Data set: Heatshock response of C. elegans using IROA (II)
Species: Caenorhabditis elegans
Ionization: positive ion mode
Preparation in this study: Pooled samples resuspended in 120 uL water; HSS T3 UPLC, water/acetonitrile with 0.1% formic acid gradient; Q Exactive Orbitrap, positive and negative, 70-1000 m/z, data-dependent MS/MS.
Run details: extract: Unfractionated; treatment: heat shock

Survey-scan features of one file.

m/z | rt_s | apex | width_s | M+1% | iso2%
180.1470 | 51 | 2.3e7 | 2 | - | -
165.1888 | 52 | 5.1e7 | 3 | 3 | -
134.0189 | 52 | 2.7e7 | 2 | 18 | 15
159.1686 | 52 | 2.5e7 | 2 | 21 | 13
213.0749 | 52 | 2.3e7 | 2 | - | -
164.1854 | 52 | 2.2e7 | 3 | - | -
149.9929 | 52 | 2.1e7 | 2 | 19 | 16
197.1010 | 52 | 2.0e7 | 2 | - | -
158.1652 | 52 | 6.1e7 | 3 | - | -
206.0554 | 52 | 4.9e7 | 2 | 24 | 6
211.0721 | 52 | 3.7e7 | 2 | - | -
222.0292 | 52 | 2.8e7 | 3 | 25 | 6
112.0369 | 52 | 2.3e7 | 2 | - | -
210.0687 | 52 | 2.1e7 | 2 | - | -
227.0459 | 52 | 2.0e7 | 3 | - | -
175.1190 | 52 | 4.7e8 | 2 | - | -
181.1391 | 52 | 2.7e8 | 2 | - | -
176.1223 | 52 | 1.5e8 | 2 | 16 | 5
105.1104 | 52 | 1.3e8 | 1 | 12 | -
180.1358 | 52 | 1.0e8 | 2 | - | -
296.0659 | 52 | 6.4e7 | 3 | - | -
179.1324 | 52 | 3.3e7 | 2 | - | -
304.0927 | 52 | 3.2e7 | 3 | - | -
303.0894 | 52 | 2.6e7 | 3 | - | -
162.0969 | 52 | 2.5e7 | 3 | - | -
297.0693 | 52 | 2.4e7 | 3 | 16 | 6
280.0920 | 53 | 7.0e7 | 3 | - | -
107.1171 | 53 | 6.1e7 | 2 | - | -
288.1188 | 53 | 3.5e7 | 3 | - | -
287.1154 | 53 | 3.0e7 | 3 | - | -
156.0768 | 53 | 2.8e7 | 3 | - | -
281.0953 | 53 | 2.8e7 | 3 | 19 | 6
432.2219 | 53 | 2.0e7 | 2 | - | -
104.1070 | 53 | 5.5e8 | 2 | - | -
90.0550 | 53 | 5.3e8 | 2 | 0 | 17
109.1238 | 53 | 3.5e8 | 3 | 0 | -
93.0651 | 53 | 2.2e8 | 3 | - | -
108.1204 | 53 | 2.0e8 | 3 | - | -
105.1104 | 53 | 1.5e8 | 2 | 1 | -
184.0734 | 53 | 8.7e7 | 3 | - | -
